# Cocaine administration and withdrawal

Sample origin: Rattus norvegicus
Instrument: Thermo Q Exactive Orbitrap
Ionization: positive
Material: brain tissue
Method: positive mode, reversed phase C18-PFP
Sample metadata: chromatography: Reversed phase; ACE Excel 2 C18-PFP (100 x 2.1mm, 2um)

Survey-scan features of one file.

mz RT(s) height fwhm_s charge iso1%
317.9 374 2.5e4 9 - -
101.2 374 9.8e4 4 - -
300.7 374 8.5e4 3 - -
254.1 374 4.2e4 7 - -
104.3 374 3.6e4 8 - -
319.9 374 2.9e4 8 - -
537.3 374 2.8e4 2 - -
324.1 374 2.7e4 4 - -
519.0 374 2.7e4 8 - -
919.3 374 2.6e4 12 1 73
865.1 374 2.5e4 2 1 65
218.2 375 5.2e4 4 - -
610.3 375 4.2e4 15 - -
192.0 375 3.3e4 28 - -
760.8 375 2.8e4 3 - -
386.9 375 2.8e4 9 - -
250.0 375 2.7e4 13 - -
306.1 375 2.6e4 10 - -
864.3 375 2.5e4 4 - -
278.0 375 2.4e4 7 - -
212.0 375 7.4e4 8 - -
266.0 375 4.5e4 6 - -
281.0 375 4.3e4 9 - -
279.0 375 4.0e4 12 - -
283.9 375 3.8e4 5 - -
293.0 375 3.7e4 14 - -
272.1 375 3.6e4 9 - -
316.2 375 3.4e4 7 - -
311.7 375 3.3e4 6 - -
267.0 375 3.3e4 9 - -
232.0 375 2.8e4 18 - -
276.0 375 2.7e4 14 - -
639.5 375 2.7e4 4 - -
654.1 375 2.5e4 6 - -
286.8 375 4.8e4 9 - -
253.0 375 4.3e4 7 - -
252.1 375 4.1e4 8 - -
312.9 375 4.1e4 11 - -
370.8 375 2.9e4 7 - -
332.8 375 2.7e4 7 - -
239.0 375 2.7e4 26 - -
286.1 376 5.7e4 5 - -
105.1 376 5.4e4 6 - -
334.6 376 2.4e4 5 - -
318.7 376 5.9e4 5 - -
328.7 376 5.2e4 5 - -
296.9 376 4.5e4 8 - -
261.0 376 2.9e4 4 - -
317.0 376 2.7e4 9 - -
325.0 376 2.5e4 9 - -
290.9 376 2.5e4 8 - -
512.7 376 2.4e4 3 - -
172.1 377 1.1e5 3 - -
174.0 377 6.6e4 15 - -
202.0 377 6.2e4 25 - -
300.1 377 5.9e4 6 - -
320.7 377 4.4e4 6 - -
219.0 377 3.7e4 4 - -
219.9 377 3.7e4 26 - -
305.0 377 3.5e4 5 - -
306.9 377 3.5e4 2 - -
265.0 377 3.4e4 7 - -
321.8 377 3.2e4 9 - -
290.0 377 3.1e4 9 - -
272.9 377 2.9e4 4 - -
378.2 377 2.7e4 9 1 35
302.7 377 2.7e4 9 - -
344.8 377 2.5e4 4 - -
304.0 377 3.4e4 10 - -
285.8 377 2.8e4 9 - -
412.8 377 2.8e4 4 - -
455.5 377 2.5e4 11 - -
454.4 377 2.5e4 2 - -
90.3 377 5.9e4 3 - -
280.0 377 3.2e4 14 - -
426.3 377 2.5e4 2 - -
295.0 378 1.0e5 5 - -
95.6 378 8.9e4 13 - -
297.9 378 3.7e4 5 - -
310.9 378 3.1e4 10 - -
487.2 378 2.4e4 2 - -
295.8 379 8.1e4 5 - -
440.3 379 2.9e4 5 - -
224.0 379 5.6e4 20 - -
309.8 379 4.1e4 13 - -
191.0 380 5.7e4 24 - -
206.9 380 3.7e4 19 - -
223.0 380 6.2e4 26 - -
308.9 380 3.5e4 16 - -
193.2 383 5.1e4 8 - -
210.9 384 6.1e4 25 - -
209.1 386 7.4e4 12 - -
259.8 387 3.0e4 12 - -
221.8 389 1.0e5 22 - -
221.1 389 4.1e4 15 - -
190.1 390 3.2e4 42 - -
95.4 393 2.5e4 8 - -
235.8 394 3.5e4 36 - -
92.1 400 3.9e4 35 - -
90.4 430 5.0e4 6 - -
